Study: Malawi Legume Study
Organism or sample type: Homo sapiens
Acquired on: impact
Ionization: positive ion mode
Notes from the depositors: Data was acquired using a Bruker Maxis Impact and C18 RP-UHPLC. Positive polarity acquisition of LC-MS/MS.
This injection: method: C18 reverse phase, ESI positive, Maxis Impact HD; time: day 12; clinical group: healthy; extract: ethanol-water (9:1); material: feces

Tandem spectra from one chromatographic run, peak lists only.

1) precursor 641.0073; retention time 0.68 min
{171.949, 149}; {216.059, 175}; {252.917, 169}; {267.953, 169}; {272.043, 203}; {318.072, 216}; {332.996, 162}; {367.444, 182}; {391.975, 196}; {450.215, 203}; {453.994, 243}; {454.979, 162}; {455.964, 155}; {467.900, 175}; {499.957, 149}; {530.940, 270}; {536.900, 230}; {543.024, 169}; {586.195, 189}; {602.022, 554}; {627.009, 216}; {641.005, 999}

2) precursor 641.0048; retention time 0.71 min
{217.056, 196}; {227.927, 205}; {227.990, 205}; {242.019, 188}; {245.938, 265}; {248.989, 282}; {288.927, 213}; {301.100, 230}; {304.011, 230}; {330.950, 248}; {361.126, 188}; {403.906, 307}; {412.443, 230}; {423.007, 196}; {458.014, 196}; {541.994, 196}; {562.016, 248}; {601.926, 256}; {602.023, 999}; {603.035, 256}; {639.394, 273}; {641.010, 367}

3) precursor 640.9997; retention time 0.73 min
{231.937, 236}; {234.955, 191}; {242.175, 173}; {267.940, 209}; {296.063, 173}; {298.959, 191}; {302.083, 218}; {325.085, 200}; {360.867, 227}; {363.923, 209}; {395.815, 245}; {436.995, 200}; {477.933, 191}; {478.987, 318}; {518.005, 354}; {521.245, 200}; {582.033, 336}; {584.647, 209}; {601.834, 209}; {602.021, 318}; {603.013, 263}; {641.006, 999}

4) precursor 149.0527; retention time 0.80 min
{84.957, 192}; {87.041, 199}; {88.063, 219}; {105.032, 999}; {106.038, 157}; {106.929, 110}; {122.022, 144}; {130.009, 110}; {132.006, 240}; {132.042, 171}; {137.031, 226}

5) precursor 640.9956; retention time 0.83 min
{285.972, 123}; {294.972, 123}; {346.198, 104}; {349.968, 132}; {370.955, 127}; {374.015, 109}; {376.096, 141}; {392.925, 100}; {393.970, 132}; {396.980, 132}; {422.235, 114}; {442.865, 114}; {514.558, 118}; {518.012, 114}; {521.800, 104}; {534.948, 127}; {537.845, 118}; {560.928, 118}; {582.018, 173}; {602.018, 336}; {602.087, 109}; {641.001, 999}

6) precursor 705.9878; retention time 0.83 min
{179.025, 87}; {186.963, 62}; {202.012, 76}; {252.933, 79}; {273.925, 70}; {294.945, 104}; {312.945, 62}; {321.059, 65}; {375.959, 76}; {382.073, 62}; {440.210, 65}; {452.149, 84}; {478.013, 90}; {518.005, 121}; {565.018, 73}; {602.021, 231}; {609.882, 73}; {639.998, 68}; {644.009, 999}; {645.009, 183}; {646.009, 98}; {649.990, 84}

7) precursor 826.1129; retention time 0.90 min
{146.063, 51}; {183.945, 49}; {188.070, 259}; {203.055, 129}; {205.095, 168}; {206.107, 115}; {331.955, 72}; {393.966, 72}; {398.030, 93}; {407.458, 91}; {417.032, 68}; {428.038, 81}; {459.658, 64}; {490.776, 53}; {495.027, 59}; {505.192, 57}; {540.005, 95}; {622.033, 999}; {623.026, 117}; {625.327, 59}; {644.010, 112}; {666.123, 59}

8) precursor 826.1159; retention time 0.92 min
{146.068, 52}; {168.000, 73}; {188.072, 324}; {189.065, 97}; {205.098, 131}; {206.107, 45}; {245.918, 42}; {247.947, 39}; {311.943, 39}; {322.242, 41}; {353.202, 45}; {396.979, 42}; {405.098, 48}; {456.465, 48}; {504.090, 44}; {540.002, 62}; {567.037, 58}; {602.028, 47}; {622.029, 999}; {623.014, 106}; {644.004, 115}; {747.019, 73}

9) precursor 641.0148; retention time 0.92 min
{140.995, 329}; {267.984, 329}; {285.131, 256}; {291.016, 341}; {291.935, 256}; {331.967, 268}; {332.100, 305}; {346.963, 305}; {381.934, 280}; {392.957, 353}; {437.952, 463}; {463.121, 329}; {487.391, 487}; {490.121, 353}; {514.071, 341}; {527.472, 305}; {554.921, 414}; {582.026, 366}; {600.054, 280}; {602.026, 877}; {626.128, 390}; {641.017, 999}

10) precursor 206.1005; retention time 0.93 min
{118.065, 39}; {132.079, 24}; {143.074, 29}; {144.080, 69}; {146.060, 247}; {147.061, 21}; {159.092, 70}; {170.061, 24}; {188.071, 999}; {189.074, 102}

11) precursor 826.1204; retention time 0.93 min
{188.071, 133}; {189.062, 34}; {203.053, 59}; {205.098, 193}; {243.939, 39}; {274.895, 31}; {329.962, 34}; {387.018, 41}; {413.981, 55}; {455.974, 42}; {514.829, 31}; {540.009, 92}; {558.008, 33}; {602.023, 32}; {620.772, 31}; {622.027, 999}; {622.235, 44}; {622.989, 89}; {623.026, 67}; {624.028, 51}; {649.998, 39}; {706.535, 32}

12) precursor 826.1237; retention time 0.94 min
{146.057, 70}; {188.071, 263}; {190.005, 48}; {203.055, 67}; {205.095, 262}; {206.096, 45}; {331.947, 53}; {351.960, 45}; {392.970, 44}; {395.022, 53}; {466.473, 44}; {501.498, 42}; {517.034, 50}; {540.016, 76}; {614.837, 47}; {621.906, 64}; {622.027, 999}; {623.030, 177}; {644.010, 56}; {685.048, 48}; {686.989, 42}; {801.471, 48}

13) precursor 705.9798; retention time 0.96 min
{83.020, 108}; {84.957, 72}; {89.105, 123}; {160.988, 69}; {322.056, 72}; {354.932, 84}; {387.913, 78}; {475.539, 66}; {512.059, 66}; {534.557, 78}; {561.087, 81}; {565.022, 69}; {569.926, 69}; {602.047, 153}; {602.158, 66}; {613.569, 81}; {637.391, 93}; {644.006, 999}; {644.997, 228}; {646.020, 105}; {704.205, 66}; {705.987, 270}

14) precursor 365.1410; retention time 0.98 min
{133.087, 73}; {189.080, 76}; {190.069, 80}; {191.053, 83}; {205.090, 129}; {215.088, 110}; {218.161, 80}; {220.866, 76}; {226.875, 90}; {227.098, 153}; {241.132, 86}; {270.006, 103}; {298.922, 76}; {300.163, 60}; {305.928, 63}; {306.911, 60}; {314.116, 66}; {337.205, 113}; {345.157, 63}; {351.018, 90}; {356.188, 83}; {365.138, 999}

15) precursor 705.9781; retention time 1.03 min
{83.019, 79}; {95.085, 68}; {248.922, 89}; {253.964, 79}; {289.948, 65}; {316.944, 68}; {393.956, 103}; {396.954, 68}; {408.952, 89}; {472.764, 79}; {527.103, 70}; {528.974, 73}; {593.014, 73}; {595.639, 65}; {602.024, 200}; {622.015, 84}; {626.460, 65}; {643.769, 81}; {644.009, 999}; {645.023, 173}; {646.008, 76}; {705.977, 439}

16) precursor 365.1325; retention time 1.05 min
{107.046, 119}; {128.001, 59}; {148.900, 50}; {156.079, 74}; {160.063, 92}; {163.074, 83}; {164.920, 68}; {185.957, 68}; {195.125, 47}; {243.081, 74}; {245.067, 53}; {261.042, 86}; {263.235, 62}; {276.120, 65}; {297.871, 47}; {306.286, 83}; {321.216, 104}; {342.994, 62}; {351.971, 95}; {357.232, 50}; {361.942, 80}; {365.134, 999}

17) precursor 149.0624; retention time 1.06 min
{88.952, 46}; {105.033, 354}; {107.024, 72}; {117.035, 63}; {130.005, 61}; {130.084, 50}; {132.004, 68}; {149.060, 999}

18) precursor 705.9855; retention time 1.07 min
{219.077, 98}; {225.959, 67}; {234.910, 72}; {312.993, 72}; {335.190, 77}; {358.002, 82}; {421.750, 72}; {424.257, 77}; {451.816, 69}; {523.781, 69}; {524.919, 72}; {577.851, 103}; {582.005, 80}; {584.800, 72}; {602.021, 265}; {622.026, 87}; {641.002, 110}; {643.947, 128}; {644.010, 999}; {645.026, 74}; {663.055, 69}; {705.990, 123}

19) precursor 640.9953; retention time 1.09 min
{167.959, 82}; {219.077, 90}; {227.034, 86}; {240.914, 168}; {285.997, 82}; {302.830, 99}; {303.063, 138}; {318.880, 95}; {331.000, 86}; {331.213, 108}; {361.108, 103}; {365.135, 86}; {478.004, 103}; {485.483, 116}; {553.486, 108}; {570.519, 95}; {583.362, 129}; {601.978, 82}; {602.040, 108}; {603.015, 125}; {638.084, 90}; {640.999, 999}

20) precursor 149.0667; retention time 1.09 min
{105.040, 999}; {108.962, 278}; {115.030, 540}; {121.066, 311}; {130.002, 328}; {130.085, 622}

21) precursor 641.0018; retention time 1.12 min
{207.012, 229}; {243.947, 178}; {263.902, 271}; {301.207, 152}; {304.897, 161}; {305.088, 279}; {338.913, 237}; {345.945, 220}; {417.086, 186}; {434.044, 372}; {460.987, 186}; {474.912, 169}; {488.959, 339}; {492.241, 229}; {525.167, 212}; {540.005, 161}; {557.839, 178}; {582.021, 161}; {602.021, 821}; {610.403, 220}; {617.956, 169}; {641.000, 999}

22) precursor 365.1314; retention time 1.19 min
{81.066, 714}; {160.053, 547}; {185.047, 500}; {195.120, 523}; {257.977, 761}; {265.047, 404}; {269.891, 737}; {280.986, 547}; {289.198, 380}; {297.126, 999}; {323.040, 808}; {336.899, 547}; {340.231, 380}; {341.893, 404}

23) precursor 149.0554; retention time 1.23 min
{105.037, 106}; {116.002, 53}; {118.984, 40}; {121.025, 64}; {122.024, 83}; {128.020, 47}; {132.010, 62}; {146.005, 55}; {149.059, 999}

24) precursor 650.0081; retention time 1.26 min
{230.940, 72}; {234.981, 92}; {240.881, 65}; {270.881, 61}; {286.985, 102}; {321.985, 119}; {324.873, 85}; {337.101, 999}; {337.145, 75}; {338.109, 399}; {382.964, 78}; {439.129, 65}; {440.881, 58}; {465.996, 116}; {508.931, 65}; {536.812, 72}; {547.040, 68}; {548.100, 61}; {556.496, 85}; {590.163, 75}; {598.921, 112}; {619.226, 75}

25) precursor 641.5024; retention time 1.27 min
{127.041, 359}; {176.976, 421}; {185.947, 343}; {214.996, 328}; {246.924, 421}; {265.943, 500}; {325.233, 500}; {338.106, 375}; {341.241, 468}; {376.895, 453}; {401.932, 437}; {415.981, 359}; {453.963, 359}; {455.252, 437}; {535.894, 468}; {538.028, 343}; {540.975, 328}; {541.007, 609}; {576.234, 515}; {602.025, 952}; {638.993, 437}; {641.511, 999}

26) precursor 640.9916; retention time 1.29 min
{125.025, 147}; {125.041, 217}; {186.010, 168}; {213.119, 161}; {274.049, 265}; {293.941, 210}; {301.010, 154}; {337.792, 182}; {414.987, 203}; {416.502, 224}; {420.981, 154}; {462.911, 182}; {481.982, 161}; {489.651, 168}; {519.055, 210}; {536.096, 161}; {574.007, 182}; {582.018, 154}; {583.024, 175}; {602.028, 999}; {603.026, 161}; {639.003, 154}

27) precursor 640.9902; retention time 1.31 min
{191.953, 258}; {270.918, 376}; {285.007, 270}; {311.948, 317}; {326.191, 317}; {337.105, 294}; {387.881, 305}; {394.927, 305}; {399.969, 341}; {425.427, 258}; {441.112, 305}; {451.168, 282}; {489.476, 270}; {497.984, 258}; {539.018, 317}; {541.991, 258}; {546.487, 341}; {582.024, 658}; {598.969, 388}; {602.022, 999}; {622.042, 447}; {630.033, 270}

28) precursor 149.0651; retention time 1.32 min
{77.006, 351}; {105.034, 999}; {108.064, 266}; {108.902, 213}; {127.994, 425}; {130.009, 202}; {132.006, 287}

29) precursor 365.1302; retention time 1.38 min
{122.066, 339}; {142.057, 393}; {164.989, 446}; {171.035, 428}; {179.001, 393}; {224.963, 357}; {241.085, 303}; {283.142, 410}; {292.022, 339}; {337.204, 999}; {339.215, 714}; {359.252, 321}; {359.816, 339}

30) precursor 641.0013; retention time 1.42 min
{186.983, 208}; {265.927, 267}; {265.949, 208}; {268.986, 267}; {279.994, 188}; {300.788, 198}; {306.880, 228}; {325.198, 228}; {333.150, 237}; {371.985, 198}; {373.231, 237}; {404.042, 208}; {414.878, 247}; {456.813, 228}; {463.984, 228}; {517.999, 257}; {551.865, 218}; {554.517, 317}; {602.014, 485}; {619.980, 277}; {622.042, 356}; {641.005, 999}

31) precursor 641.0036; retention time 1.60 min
{144.986, 268}; {172.040, 329}; {189.958, 329}; {221.967, 366}; {265.948, 390}; {285.949, 268}; {349.919, 268}; {356.200, 426}; {393.967, 353}; {419.885, 317}; {432.477, 292}; {536.815, 268}; {538.016, 585}; {540.024, 353}; {542.013, 390}; {555.046, 366}; {568.501, 268}; {569.161, 280}; {582.013, 280}; {602.033, 877}; {622.038, 305}; {641.000, 999}

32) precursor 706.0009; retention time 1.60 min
{252.933, 50}; {292.027, 48}; {303.982, 65}; {311.016, 74}; {316.919, 43}; {358.014, 46}; {404.959, 59}; {460.992, 54}; {473.988, 61}; {490.030, 43}; {510.997, 56}; {513.276, 67}; {517.043, 46}; {535.931, 52}; {560.982, 48}; {592.995, 89}; {600.651, 63}; {602.021, 193}; {606.651, 56}; {622.035, 46}; {644.007, 999}; {644.972, 52}

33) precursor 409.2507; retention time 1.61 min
{97.062, 153}; {100.074, 158}; {126.052, 508}; {168.111, 109}; {173.010, 147}; {195.113, 218}; {215.142, 999}; {259.046, 175}; {282.020, 115}; {292.167, 153}; {312.190, 917}; {313.219, 366}; {314.204, 191}; {331.229, 197}; {337.010, 120}; {339.036, 115}; {339.202, 126}; {348.036, 120}; {373.166, 115}; {391.217, 126}; {399.004, 186}; {407.253, 126}

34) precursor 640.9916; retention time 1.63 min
{212.912, 252}; {232.919, 305}; {250.979, 252}; {253.024, 284}; {269.013, 463}; {288.996, 315}; {290.925, 231}; {298.990, 358}; {309.967, 284}; {371.909, 231}; {434.980, 305}; {452.046, 305}; {465.053, 368}; {486.967, 368}; {497.932, 252}; {534.801, 252}; {562.003, 326}; {582.021, 294}; {602.021, 999}; {602.970, 242}; {622.057, 231}; {638.806, 263}

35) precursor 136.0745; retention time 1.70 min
{104.903, 63}; {105.031, 136}; {116.928, 63}; {134.028, 89}; {136.075, 999}

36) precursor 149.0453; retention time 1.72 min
{105.035, 999}; {122.009, 309}; {126.972, 618}; {132.002, 400}; {132.094, 436}; {137.051, 508}

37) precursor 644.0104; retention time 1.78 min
{221.992, 18}; {314.946, 19}; {367.963, 18}; {386.924, 23}; {387.655, 22}; {392.943, 19}; {393.974, 24}; {401.920, 30}; {415.981, 38}; {455.986, 26}; {480.991, 21}; {512.118, 27}; {521.996, 24}; {583.028, 20}; {583.285, 20}; {602.023, 91}; {603.031, 39}; {622.032, 18}; {635.986, 19}; {641.008, 103}; {641.506, 66}; {644.011, 999}

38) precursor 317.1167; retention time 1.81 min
{105.033, 165}; {106.038, 89}; {139.993, 31}; {149.061, 999}; {150.060, 182}; {171.036, 52}; {185.036, 38}; {205.018, 41}; {205.923, 29}; {231.055, 32}; {236.980, 25}; {238.036, 32}; {249.043, 49}; {255.220, 34}; {260.106, 29}; {277.108, 28}; {287.130, 38}; {295.879, 41}; {295.958, 49}; {308.056, 34}; {315.158, 35}

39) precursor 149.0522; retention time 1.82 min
{77.040, 270}; {84.089, 223}; {88.026, 294}; {103.007, 447}; {105.032, 999}; {106.034, 658}; {108.997, 247}; {121.042, 329}; {122.020, 259}; {127.096, 552}; {130.007, 247}; {130.089, 259}

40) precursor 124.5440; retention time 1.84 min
{84.944, 210}; {84.960, 999}; {99.014, 320}; {102.969, 669}; {109.025, 350}; {110.979, 270}; {117.963, 170}; {119.021, 420}

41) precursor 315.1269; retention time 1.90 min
{86.095, 38}; {95.050, 31}; {105.031, 140}; {126.028, 28}; {143.087, 43}; {147.821, 30}; {149.026, 38}; {149.059, 999}; {150.061, 129}; {163.078, 53}; {166.942, 38}; {170.001, 36}; {172.035, 49}; {179.012, 48}; {201.144, 36}; {216.115, 35}; {220.085, 31}; {245.965, 35}; {249.124, 40}; {263.204, 68}; {298.220, 28}; {309.076, 41}

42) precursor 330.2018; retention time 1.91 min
{98.984, 81}; {149.059, 999}; {150.059, 96}; {156.077, 132}; {166.047, 90}; {176.037, 96}; {187.938, 90}; {205.020, 111}; {215.143, 120}; {216.953, 120}; {228.115, 96}; {232.025, 93}; {244.887, 72}; {246.940, 78}; {249.115, 114}; {250.962, 96}; {255.147, 84}; {256.117, 87}; {272.146, 84}; {274.281, 108}; {280.047, 78}; {312.189, 102}

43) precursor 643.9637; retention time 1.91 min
{246.925, 109}; {248.906, 113}; {259.985, 171}; {308.702, 100}; {338.140, 92}; {356.832, 130}; {371.206, 92}; {393.162, 117}; {404.161, 96}; {429.521, 146}; {478.937, 138}; {498.528, 117}; {518.015, 104}; {526.311, 104}; {585.328, 104}; {602.023, 410}; {603.029, 201}; {617.971, 125}; {618.978, 104}; {641.001, 999}; {641.493, 163}; {642.015, 113}

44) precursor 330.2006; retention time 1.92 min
{79.057, 53}; {87.101, 53}; {98.059, 54}; {113.025, 51}; {118.093, 83}; {135.115, 53}; {146.991, 53}; {149.030, 68}; {149.061, 999}; {150.056, 54}; {156.082, 287}; {175.118, 62}; {183.149, 51}; {211.143, 90}; {220.018, 58}; {250.928, 68}; {264.107, 60}; {265.272, 66}; {274.161, 85}; {294.042, 56}; {315.139, 54}; {321.066, 54}

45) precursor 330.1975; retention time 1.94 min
{95.086, 60}; {126.052, 113}; {127.041, 55}; {149.062, 999}; {150.062, 87}; {151.111, 64}; {156.080, 231}; {165.063, 80}; {167.114, 55}; {170.029, 62}; {182.033, 82}; {195.109, 55}; {201.125, 67}; {207.015, 71}; {211.146, 142}; {225.132, 104}; {239.234, 67}; {264.905, 55}; {288.205, 78}; {301.010, 58}; {308.931, 60}; {317.085, 60}

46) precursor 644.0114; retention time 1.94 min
{126.053, 22}; {154.058, 25}; {175.971, 24}; {222.875, 19}; {260.905, 19}; {288.916, 22}; {299.117, 20}; {322.879, 20}; {355.019, 26}; {375.241, 19}; {394.855, 27}; {506.015, 20}; {521.995, 22}; {524.927, 21}; {552.870, 24}; {599.055, 27}; {601.971, 21}; {602.018, 75}; {641.006, 191}; {641.523, 36}; {642.005, 22}; {644.012, 999}

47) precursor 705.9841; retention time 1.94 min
{84.955, 97}; {202.965, 93}; {244.880, 77}; {246.113, 103}; {248.967, 77}; {271.970, 80}; {339.094, 90}; {360.177, 93}; {374.140, 97}; {395.147, 80}; {411.801, 90}; {439.154, 83}; {458.978, 90}; {520.598, 117}; {561.569, 80}; {601.960, 80}; {602.036, 90}; {617.904, 90}; {622.043, 146}; {637.876, 93}; {644.007, 999}; {645.011, 97}

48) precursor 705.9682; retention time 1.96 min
{240.080, 84}; {244.976, 72}; {325.151, 78}; {350.939, 78}; {363.999, 87}; {365.984, 90}; {394.006, 135}; {412.993, 78}; {512.074, 81}; {517.543, 84}; {550.072, 87}; {562.008, 78}; {563.977, 69}; {571.014, 78}; {602.020, 205}; {603.040, 114}; {621.818, 78}; {641.023, 72}; {643.932, 87}; {644.012, 999}; {645.009, 90}; {685.966, 72}

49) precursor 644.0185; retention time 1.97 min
{140.071, 38}; {157.077, 29}; {171.001, 24}; {173.082, 25}; {174.902, 28}; {247.930, 29}; {270.003, 25}; {310.933, 26}; {315.083, 30}; {323.032, 23}; {394.955, 28}; {401.006, 25}; {455.977, 28}; {561.959, 26}; {583.922, 24}; {602.027, 112}; {603.033, 45}; {622.032, 53}; {640.274, 32}; {641.001, 257}; {641.504, 44}; {644.010, 999}

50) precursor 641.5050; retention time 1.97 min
{205.078, 212}; {205.963, 275}; {210.915, 275}; {297.988, 236}; {299.018, 252}; {309.947, 291}; {364.940, 252}; {371.968, 212}; {373.946, 409}; {397.033, 252}; {398.408, 283}; {435.973, 220}; {495.137, 275}; {498.002, 315}; {518.010, 260}; {529.610, 212}; {538.054, 212}; {575.731, 354}; {582.029, 299}; {602.030, 999}; {610.481, 260}; {641.504, 621}

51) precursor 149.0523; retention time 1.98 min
{81.011, 329}; {86.061, 353}; {102.057, 292}; {105.031, 999}; {106.035, 207}; {122.018, 268}; {133.984, 256}; {134.051, 366}

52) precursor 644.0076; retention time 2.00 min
{153.050, 14}; {180.950, 14}; {198.028, 14}; {229.035, 19}; {243.900, 14}; {245.989, 16}; {297.993, 17}; {311.917, 16}; {314.935, 13}; {337.105, 16}; {346.964, 15}; {373.972, 19}; {515.817, 15}; {543.026, 19}; {582.015, 26}; {597.969, 16}; {602.021, 84}; {603.036, 23}; {641.003, 138}; {641.501, 26}; {642.497, 19}; {644.010, 999}

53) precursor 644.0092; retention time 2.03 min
{168.008, 16}; {181.051, 31}; {216.990, 17}; {289.983, 16}; {305.033, 17}; {307.951, 21}; {323.794, 37}; {351.046, 19}; {373.962, 17}; {402.488, 16}; {407.957, 16}; {502.015, 19}; {538.998, 19}; {571.638, 18}; {582.035, 22}; {584.593, 19}; {596.993, 16}; {602.020, 36}; {622.038, 50}; {641.006, 128}; {641.510, 53}; {644.011, 999}

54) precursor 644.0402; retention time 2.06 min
{168.003, 212}; {186.963, 172}; {199.063, 165}; {235.009, 198}; {259.997, 139}; {264.993, 139}; {309.960, 139}; {319.209, 212}; {344.070, 205}; {402.456, 238}; {403.486, 212}; {416.065, 139}; {439.439, 165}; {479.979, 146}; {499.957, 139}; {558.025, 271}; {582.031, 159}; {601.897, 152}; {602.019, 509}; {622.025, 271}; {640.992, 668}; {641.503, 999}

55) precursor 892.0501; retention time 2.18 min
{156.013, 75}; {210.918, 24}; {223.141, 23}; {271.033, 497}; {272.037, 66}; {290.924, 40}; {311.946, 26}; {351.963, 25}; {393.972, 28}; {415.975, 26}; {477.988, 49}; {506.104, 25}; {540.000, 120}; {558.018, 42}; {564.003, 28}; {622.027, 999}; {623.030, 127}; {624.076, 27}; {632.955, 24}; {706.859, 27}; {730.542, 29}; {757.516, 27}

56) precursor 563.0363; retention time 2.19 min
{106.035, 72}; {143.113, 101}; {205.948, 91}; {209.063, 72}; {217.970, 95}; {245.068, 76}; {271.020, 82}; {293.015, 999}; {293.078, 76}; {293.150, 88}; {294.014, 117}; {311.027, 107}; {337.105, 69}; {344.982, 88}; {358.974, 88}; {362.997, 76}; {386.085, 76}; {400.037, 117}; {400.219, 82}; {415.012, 72}; {504.934, 85}; {518.069, 110}

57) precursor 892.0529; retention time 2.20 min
{108.045, 35}; {156.011, 116}; {177.975, 24}; {269.143, 24}; {271.032, 646}; {272.035, 65}; {273.026, 47}; {274.934, 29}; {337.126, 26}; {345.009, 23}; {352.948, 24}; {413.978, 26}; {435.970, 27}; {455.987, 30}; {540.008, 36}; {557.974, 23}; {558.009, 26}; {621.655, 24}; {621.921, 41}; {622.029, 999}; {623.019, 126}; {624.026, 56}

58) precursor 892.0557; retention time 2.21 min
{116.027, 27}; {156.010, 255}; {158.012, 27}; {271.030, 359}; {272.027, 42}; {273.002, 25}; {273.028, 53}; {289.946, 37}; {290.015, 49}; {314.996, 29}; {393.960, 34}; {477.993, 50}; {508.884, 27}; {532.014, 28}; {540.016, 95}; {558.032, 37}; {621.894, 36}; {622.026, 999}; {622.975, 32}; {623.034, 118}; {623.109, 27}; {707.529, 26}

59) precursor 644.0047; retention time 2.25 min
{186.959, 42}; {216.062, 42}; {238.978, 45}; {250.943, 38}; {261.945, 42}; {263.099, 37}; {292.141, 51}; {293.029, 37}; {318.917, 37}; {329.053, 37}; {334.098, 47}; {356.955, 40}; {386.871, 73}; {403.006, 52}; {485.001, 40}; {548.980, 48}; {602.019, 154}; {609.478, 37}; {622.023, 40}; {641.004, 213}; {641.509, 130}; {644.010, 999}

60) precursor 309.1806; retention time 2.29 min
{114.074, 127}; {114.091, 240}; {131.116, 521}; {132.118, 72}; {137.041, 67}; {137.061, 603}; {168.051, 89}; {171.101, 98}; {172.950, 65}; {177.016, 55}; {179.073, 62}; {191.024, 77}; {223.149, 55}; {233.018, 70}; {258.128, 82}; {261.028, 65}; {264.913, 60}; {274.096, 65}; {299.716, 74}; {306.123, 82}; {307.225, 60}; {309.185, 999}

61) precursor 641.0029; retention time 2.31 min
{171.078, 103}; {176.923, 103}; {230.926, 108}; {245.931, 118}; {262.054, 122}; {290.927, 113}; {293.088, 142}; {307.132, 108}; {308.994, 108}; {331.176, 230}; {332.152, 132}; {359.105, 157}; {540.003, 147}; {543.009, 142}; {543.567, 118}; {555.066, 113}; {556.413, 196}; {562.040, 157}; {602.025, 999}; {603.025, 206}; {610.635, 166}; {614.540, 118}

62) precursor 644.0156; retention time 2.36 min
{210.011, 25}; {210.915, 26}; {245.947, 28}; {256.059, 31}; {311.943, 24}; {329.963, 23}; {331.197, 31}; {336.950, 32}; {352.959, 25}; {399.858, 37}; {401.025, 23}; {452.856, 33}; {516.918, 26}; {571.918, 26}; {580.445, 26}; {582.778, 24}; {602.030, 112}; {614.135, 29}; {621.993, 26}; {640.998, 220}; {641.519, 33}; {644.009, 999}

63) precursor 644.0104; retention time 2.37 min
{269.973, 23}; {275.966, 27}; {314.074, 20}; {330.901, 21}; {344.092, 31}; {352.017, 30}; {417.979, 28}; {437.029, 26}; {462.496, 20}; {512.154, 25}; {517.998, 20}; {546.389, 22}; {573.095, 23}; {581.958, 21}; {597.545, 31}; {599.652, 21}; {601.098, 39}; {602.025, 59}; {617.977, 28}; {641.006, 154}; {641.552, 40}; {644.008, 999}
